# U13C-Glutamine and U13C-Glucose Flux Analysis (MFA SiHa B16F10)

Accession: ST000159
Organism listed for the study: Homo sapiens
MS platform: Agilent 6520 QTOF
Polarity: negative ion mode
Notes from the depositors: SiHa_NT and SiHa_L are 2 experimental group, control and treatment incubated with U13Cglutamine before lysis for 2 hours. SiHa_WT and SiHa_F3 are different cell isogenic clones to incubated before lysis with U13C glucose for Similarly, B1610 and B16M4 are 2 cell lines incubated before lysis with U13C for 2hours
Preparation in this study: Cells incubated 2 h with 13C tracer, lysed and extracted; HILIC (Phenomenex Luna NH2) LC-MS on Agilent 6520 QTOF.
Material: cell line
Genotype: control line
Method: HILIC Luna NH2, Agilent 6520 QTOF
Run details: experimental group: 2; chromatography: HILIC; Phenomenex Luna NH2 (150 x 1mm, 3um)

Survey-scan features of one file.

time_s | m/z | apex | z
1176 | 214.915 | 2.9e3 | -
1176 | 372.864 | 1.2e3 | -
1177 | 216.916 | 1.1e3 | -
1178 | 364.889 | 1.8e3 | -
1179 | 390.252 | 1.1e3 | -
1181 | 271.098 | 1.5e3 | -
1181 | 308.838 | 1.3e3 | -
1181 | 235.110 | 1.0e3 | -
1183 | 248.869 | 1.9e3 | -
1184 | 254.900 | 2.2e3 | -
1184 | 345.011 | 1.5e3 | -
1186 | 294.890 | 4.1e3 | -
1186 | 208.071 | 1.3e3 | -
1187 | 380.904 | 1.2e3 | -
1187 | 211.915 | 1.1e3 | -
1188 | 374.856 | 1.1e3 | -
1189 | 248.871 | 1.6e3 | -
1191 | 330.898 | 1.5e3 | -
1191 | 271.883 | 1.0e3 | -
1192 | 233.039 | 1.5e3 | -
1192 | 193.046 | 1.2e3 | -
1194 | 198.957 | 1.0e3 | -
1197 | 374.859 | 1.1e3 | -
1198 | 449.289 | 2.0e3 | -
1198 | 233.045 | 1.9e3 | -
1198 | 236.867 | 1.1e3 | -
1199 | 177.899 | 1.2e3 | -
1200 | 517.845 | 1.0e3 | -
1201 | 196.990 | 1.1e3 | -
1202 | 271.099 | 1.3e3 | -
1202 | 192.069 | 1.2e3 | -
1203 | 351.861 | 1.1e3 | -
1204 | 249.021 | 1.2e3 | -
1204 | 271.880 | 1.1e3 | -
1205 | 459.310 | 1.1e3 | -
1207 | 276.879 | 1.1e3 | -
1208 | 177.035 | 1.4e3 | -
1209 | 285.100 | 1.2e3 | -
1209 | 956.971 | 1.2e3 | -
1210 | 254.956 | 1.8e3 | -
1210 | 248.972 | 1.6e3 | -
1210 | 193.054 | 1.1e3 | -
1210 | 230.860 | 1.1e3 | -
1213 | 254.904 | 2.2e3 | -
1213 | 248.868 | 1.3e3 | -
1213 | 374.859 | 1.1e3 | -
1214 | 196.994 | 1.1e3 | -
1214 | 379.907 | 1.0e3 | -
1215 | 413.879 | 1.3e3 | -
1215 | 211.917 | 1.1e3 | -
1217 | 254.902 | 1.9e3 | -
1217 | 312.985 | 1.3e3 | -
1218 | 416.270 | 1.6e3 | -
1218 | 330.846 | 1.4e3 | -
1218 | 402.010 | 1.2e3 | -
1219 | 188.904 | 1.8e3 | -
1220 | 273.886 | 2.5e3 | -
1220 | 481.978 | 2.2e3 | -
1220 | 254.961 | 1.7e3 | -
1220 | 192.069 | 1.4e3 | -
1220 | 473.288 | 1.2e3 | -
1220 | 177.899 | 1.1e3 | -
1221 | 208.934 | 2.6e3 | -
1221 | 220.888 | 1.4e3 | -
1221 | 459.305 | 1.1e3 | -
1223 | 159.893 | 1.4e3 | -
1223 | 547.921 | 1.1e3 | -
1224 | 311.091 | 1.4e3 | -
1225 | 312.988 | 1.2e3 | -
1225 | 328.046 | 1.1e3 | -
1226 | 413.876 | 1.9e3 | -
1226 | 526.941 | 1.4e3 | -
1227 | 402.995 | 2.5e3 | -
1227 | 485.976 | 1.7e3 | -
1227 | 272.092 | 1.0e3 | -
1228 | 307.080 | 2.6e3 | -
1228 | 486.984 | 2.4e3 | -
1228 | 411.023 | 1.3e3 | -
1229 | 525.935 | 2.4e3 | -
1229 | 410.018 | 2.3e3 | -
1229 | 248.869 | 1.4e3 | -
1230 | 484.969 | 1.7e3 | -
1230 | 407.010 | 1.0e3 | -
1231 | 195.032 | 2.7e3 | -
1231 | 150.940 | 1.9e3 | -
1231 | 549.943 | 1.7e3 | -
1231 | 526.936 | 1.6e3 | -
1231 | 504.943 | 1.3e3 | -
1231 | 528.948 | 1.2e3 | -
1231 | 449.101 | 1.1e3 | -
1232 | 233.043 | 1.5e3 | -
1232 | 512.984 | 1.2e3 | -
1232 | 483.964 | 1.2e3 | -
1232 | 553.822 | 1.2e3 | -
1232 | 177.896 | 1.1e3 | -
1233 | 490.988 | 2.5e3 | -
1233 | 514.948 | 1.3e3 | -
1233 | 693.730 | 1.1e3 | -
1233 | 356.849 | 1.0e3 | -
1233 | 351.863 | 1.0e3 | -
1234 | 308.082 | 3.8e3 | -
1234 | 475.302 | 1.3e3 | -
1235 | 549.950 | 2.0e3 | -
1235 | 351.077 | 1.3e3 | -
1235 | 428.837 | 1.2e3 | -
1235 | 554.962 | 1.2e3 | -
1235 | 545.943 | 1.1e3 | -
1236 | 413.874 | 2.1e3 | -
1236 | 565.931 | 1.9e3 | -
1236 | 158.927 | 1.9e3 | -
1236 | 570.948 | 1.7e3 | -
1236 | 432.831 | 1.3e3 | 1
1236 | 248.872 | 1.2e3 | -
1236 | 550.950 | 1.2e3 | -
1236 | 193.048 | 1.0e3 | -
1237 | 547.944 | 2.1e3 | -
1237 | 508.996 | 1.9e3 | -
1237 | 309.086 | 1.9e3 | -
1237 | 453.019 | 1.6e3 | -
1237 | 528.959 | 1.3e3 | -
1237 | 427.024 | 1.3e3 | -
1237 | 177.032 | 1.2e3 | -
1237 | 252.920 | 1.1e3 | -
1238 | 548.958 | 4.0e3 | -
1238 | 134.047 | 1.8e3 | -
1238 | 529.963 | 1.1e3 | -
1238 | 175.957 | 1.0e3 | -
1239 | 436.970 | 2.4e3 | 1
1239 | 448.001 | 2.0e3 | -
1239 | 346.056 | 1.8e3 | -
1239 | 260.918 | 1.6e3 | -
1239 | 581.897 | 1.0e3 | -
1240 | 509.996 | 2.6e3 | -
1240 | 399.866 | 1.8e3 | -
1240 | 285.048 | 1.2e3 | -
1240 | 314.877 | 1.0e3 | -
1241 | 999.925 | 3.7e3 | -
1241 | 1001.922 | 2.9e3 | -
1241 | 880.024 | 2.8e3 | -
1241 | 691.978 | 2.3e3 | -
1241 | 186.974 | 2.3e3 | -
1241 | 1030.013 | 1.7e3 | -
1241 | 432.836 | 1.3e3 | -
1241 | 596.811 | 1.2e3 | -
1241 | 152.931 | 1.0e3 | -
1242 | 330.899 | 1.6e3 | -
1242 | 544.943 | 1.1e3 | -
1243 | 310.090 | 1.6e3 | -
1243 | 537.807 | 1.2e3 | -
1243 | 473.290 | 1.1e3 | -
1244 | 310.089 | 1.4e3 | -
1245 | 270.931 | 2.0e3 | -
1245 | 255.235 | 1.2e3 | -
1245 | 311.090 | 1.1e3 | -
1246 | 264.007 | 1.6e3 | -
1247 | 549.954 | 1.3e3 | -
1247 | 416.268 | 1.1e3 | -
1248 | 432.263 | 1.1e3 | -
1249 | 276.930 | 1.4e3 | -
1249 | 177.032 | 1.3e3 | -
1249 | 265.005 | 1.2e3 | -
1250 | 271.098 | 1.3e3 | -
1251 | 285.097 | 1.4e3 | -
1251 | 134.935 | 1.1e3 | -
1251 | 196.992 | 1.1e3 | -
1252 | 416.269 | 1.4e3 | -
1252 | 193.050 | 1.3e3 | -
1253 | 254.905 | 2.3e3 | -
1253 | 195.032 | 2.2e3 | -
1253 | 275.106 | 1.5e3 | -
1253 | 348.857 | 1.1e3 | -
1254 | 233.045 | 1.9e3 | -
1254 | 288.912 | 1.4e3 | -
1255 | 400.862 | 1.0e3 | -
1256 | 351.862 | 1.1e3 | -
1256 | 216.914 | 1.0e3 | -
1257 | 208.935 | 2.9e3 | -
1258 | 273.883 | 2.7e3 | -
1259 | 249.015 | 1.1e3 | -
1261 | 350.862 | 3.6e3 | -
1261 | 550.766 | 1.3e3 | -
1261 | 461.289 | 1.2e3 | -
1262 | 596.809 | 1.1e3 | -
1262 | 271.884 | 1.0e3 | -
1266 | 288.910 | 1.6e3 | -
1266 | 295.886 | 1.2e3 | -
1267 | 253.022 | 1.4e3 | -
1267 | 330.996 | 1.1e3 | -
1267 | 271.880 | 1.0e3 | -
1269 | 416.269 | 1.3e3 | 1
1269 | 475.302 | 1.2e3 | -
1269 | 311.094 | 1.1e3 | -
1270 | 432.828 | 1.5e3 | -
1271 | 330.846 | 1.4e3 | -
1271 | 211.916 | 1.1e3 | -
1271 | 364.889 | 1.0e3 | -
1272 | 461.296 | 1.0e3 | -
1275 | 285.049 | 1.5e3 | -
1276 | 492.800 | 1.1e3 | -
1276 | 285.099 | 1.1e3 | -
1278 | 432.263 | 1.1e3 | -
1280 | 248.972 | 1.2e3 | -
1281 | 275.879 | 1.5e3 | -
1281 | 216.915 | 1.2e3 | -
1281 | 196.991 | 1.1e3 | -
1282 | 330.901 | 1.5e3 | -
1283 | 434.970 | 1.2e3 | -
1283 | 248.873 | 1.1e3 | -
1283 | 295.889 | 1.1e3 | -
1284 | 176.980 | 2.1e3 | -
1284 | 516.810 | 1.1e3 | -
1285 | 285.094 | 1.1e3 | -
1286 | 521.981 | 1.7e3 | -
1286 | 271.882 | 1.1e3 | -
1287 | 307.079 | 2.2e3 | -
1287 | 208.072 | 1.3e3 | -
1287 | 159.894 | 1.0e3 | -
1288 | 526.999 | 1.9e3 | -
1288 | 595.796 | 1.5e3 | -
1288 | 198.955 | 1.2e3 | -
1288 | 551.817 | 1.1e3 | -
1288 | 442.015 | 1.1e3 | -
1288 | 390.252 | 1.0e3 | -
1289 | 447.034 | 1.2e3 | -
1289 | 255.232 | 1.0e3 | -
1291 | 332.880 | 1.2e3 | -
1291 | 447.275 | 1.1e3 | -
1291 | 285.098 | 1.1e3 | -
1292 | 630.792 | 1.1e3 | -
1293 | 551.810 | 1.0e3 | -
1294 | 276.928 | 1.2e3 | -
1295 | 314.893 | 1.3e3 | -
1296 | 233.045 | 1.5e3 | -
1296 | 597.818 | 1.1e3 | -
1297 | 492.800 | 1.5e3 | 1
1298 | 196.992 | 1.2e3 | -
1299 | 330.898 | 1.6e3 | -
1299 | 416.267 | 1.1e3 | -
1300 | 413.858 | 3.3e3 | -
1300 | 491.802 | 1.5e3 | -
1300 | 432.829 | 1.4e3 | -
1300 | 216.918 | 1.1e3 | -
1301 | 150.943 | 1.4e3 | -
1302 | 340.895 | 1.2e3 | -
1302 | 550.184 | 1.2e3 | -
1302 | 461.290 | 1.1e3 | -
1303 | 275.106 | 1.4e3 | -
1303 | 332.874 | 1.1e3 | -
1303 | 559.806 | 1.0e3 | -
1305 | 174.058 | 2.1e3 | -
1305 | 554.816 | 1.4e3 | -
1306 | 195.906 | 4.2e3 | -
1307 | 581.811 | 1.1e3 | -
1308 | 314.879 | 1.7e3 | -
1308 | 233.044 | 1.6e3 | -
1308 | 434.972 | 1.4e3 | -
1308 | 192.070 | 1.2e3 | -
1309 | 276.931 | 1.1e3 | -
1310 | 141.017 | 1.5e3 | -
1311 | 983.000 | 4.0e3 | -
1311 | 691.981 | 2.1e3 | -
1311 | 459.829 | 1.2e3 | 1
1311 | 177.037 | 1.1e3 | -
1312 | 271.879 | 1.1e3 | -
1313 | 516.796 | 1.5e3 | -
1313 | 348.859 | 1.0e3 | -
1314 | 150.943 | 1.5e3 | -
1314 | 168.963 | 1.2e3 | -
1315 | 195.908 | 3.6e3 | -
1315 | 285.096 | 1.2e3 | -
1316 | 416.269 | 1.5e3 | -
1316 | 459.309 | 1.2e3 | -
1317 | 270.931 | 1.7e3 | -
1317 | 212.913 | 1.7e3 | -
1317 | 208.070 | 1.3e3 | -
1320 | 198.956 | 1.1e3 | -
1321 | 214.913 | 3.8e3 | -
1321 | 340.894 | 1.1e3 | -
1321 | 177.033 | 1.1e3 | -
1321 | 295.891 | 1.1e3 | -
1322 | 286.911 | 1.8e3 | -
1324 | 276.930 | 1.3e3 | -
1324 | 177.038 | 1.3e3 | -
1324 | 285.099 | 1.2e3 | -
1324 | 461.293 | 1.1e3 | -
1325 | 193.057 | 1.2e3 | -
1326 | 516.809 | 1.5e3 | -
1326 | 621.818 | 1.2e3 | -
1326 | 759.775 | 1.1e3 | -
1328 | 399.863 | 3.0e3 | -
1328 | 681.791 | 1.7e3 | -
1328 | 432.833 | 1.6e3 | -
1329 | 550.768 | 1.4e3 | -
1330 | 150.938 | 1.3e3 | -
1330 | 416.268 | 1.1e3 | -
1331 | 275.882 | 1.9e3 | -
1331 | 436.969 | 1.9e3 | -
1331 | 597.822 | 1.2e3 | -
1332 | 880.022 | 3.3e3 | 1
1332 | 691.974 | 2.7e3 | -
1332 | 1030.011 | 1.9e3 | -
1332 | 295.891 | 1.1e3 | -
1334 | 255.233 | 1.1e3 | -
1335 | 319.887 | 1.7e3 | -
1335 | 698.760 | 1.1e3 | -
1336 | 253.021 | 2.0e3 | -
1336 | 233.042 | 1.6e3 | -
1336 | 350.910 | 1.4e3 | -
1338 | 417.872 | 1.1e3 | -
1339 | 216.917 | 1.1e3 | -
1340 | 595.797 | 1.7e3 | -
1340 | 264.006 | 1.4e3 | -
1341 | 150.942 | 1.3e3 | -
1341 | 376.855 | 1.2e3 | -
1342 | 270.931 | 1.9e3 | -
1342 | 198.954 | 1.4e3 | -
1342 | 348.859 | 1.1e3 | -
1343 | 400.861 | 1.7e3 | -
1343 | 208.936 | 1.4e3 | -
1343 | 193.053 | 1.2e3 | -
1343 | 309.087 | 1.2e3 | -
1345 | 332.878 | 1.4e3 | -
1345 | 432.263 | 1.0e3 | -
1346 | 330.846 | 1.4e3 | -
1346 | 551.813 | 1.4e3 | -
1346 | 438.884 | 1.2e3 | -
1346 | 264.009 | 1.1e3 | -
1346 | 428.838 | 1.1e3 | -
1346 | 452.824 | 1.1e3 | -
1346 | 285.094 | 1.1e3 | -
1346 | 864.737 | 1.0e3 | -
1347 | 413.861 | 4.0e3 | -
1347 | 332.884 | 1.6e3 | -
1348 | 614.783 | 1.0e3 | -
1349 | 433.294 | 1.8e3 | -
1349 | 175.956 | 1.1e3 | -
1350 | 270.931 | 1.8e3 | -
1350 | 538.803 | 1.1e3 | -
1351 | 176.927 | 2.9e3 | -
1351 | 233.043 | 1.6e3 | -
1351 | 198.957 | 1.0e3 | -
1352 | 176.979 | 1.6e3 | -
1352 | 208.934 | 1.4e3 | -
1354 | 595.805 | 1.9e3 | -
1354 | 604.813 | 1.2e3 | -
1354 | 330.995 | 1.1e3 | -
1355 | 432.831 | 1.5e3 | 1
1356 | 317.892 | 1.6e3 | -
1358 | 516.831 | 1.4e3 | -
1359 | 254.957 | 1.9e3 | -
1359 | 521.845 | 1.4e3 | -
1360 | 350.907 | 1.2e3 | -
1360 | 309.086 | 1.1e3 | -
1360 | 550.764 | 1.0e3 | -
1361 | 330.848 | 1.6e3 | -
1361 | 150.938 | 1.4e3 | -
1361 | 438.891 | 1.1e3 | -
1361 | 473.288 | 1.0e3 | -
1362 | 212.913 | 1.6e3 | -
1362 | 177.036 | 1.4e3 | -
1362 | 264.007 | 1.1e3 | -
1362 | 562.828 | 1.1e3 | -
1363 | 233.046 | 1.6e3 | -
1364 | 362.896 | 1.2e3 | -
1365 | 264.010 | 1.2e3 | -
1366 | 150.942 | 1.2e3 | -
1367 | 275.881 | 1.8e3 | -
1368 | 348.859 | 1.1e3 | -
1369 | 176.920 | 2.7e3 | -
1369 | 314.884 | 1.9e3 | -
1369 | 270.930 | 1.6e3 | -
1370 | 762.766 | 1.2e3 | -
1371 | 295.890 | 1.3e3 | -
1372 | 208.071 | 1.2e3 | -
1372 | 392.853 | 1.0e3 | -
1373 | 198.956 | 1.3e3 | -
1373 | 330.902 | 1.2e3 | -
1375 | 254.956 | 1.7e3 | -
1375 | 285.097 | 1.1e3 | -
1376 | 581.808 | 1.5e3 | -
1380 | 134.972 | 1.9e3 | -
1381 | 176.896 | 2.9e3 | -
1381 | 332.880 | 1.4e3 | -
1381 | 561.821 | 1.3e3 | -
1381 | 255.233 | 1.2e3 | -
1382 | 516.821 | 1.7e3 | -
1382 | 275.106 | 1.4e3 | -
1382 | 604.809 | 1.3e3 | -
1382 | 837.745 | 1.0e3 | -
1383 | 176.925 | 2.7e3 | -
1383 | 176.979 | 1.6e3 | -
1383 | 438.882 | 1.1e3 | -
1383 | 356.849 | 1.1e3 | -
1384 | 233.046 | 1.6e3 | -
1385 | 350.860 | 2.3e3 | -
1385 | 350.908 | 1.4e3 | -
1386 | 174.060 | 1.7e3 | -
1386 | 701.798 | 1.5e3 | -
1386 | 630.794 | 1.2e3 | -
1386 | 484.877 | 1.0e3 | -
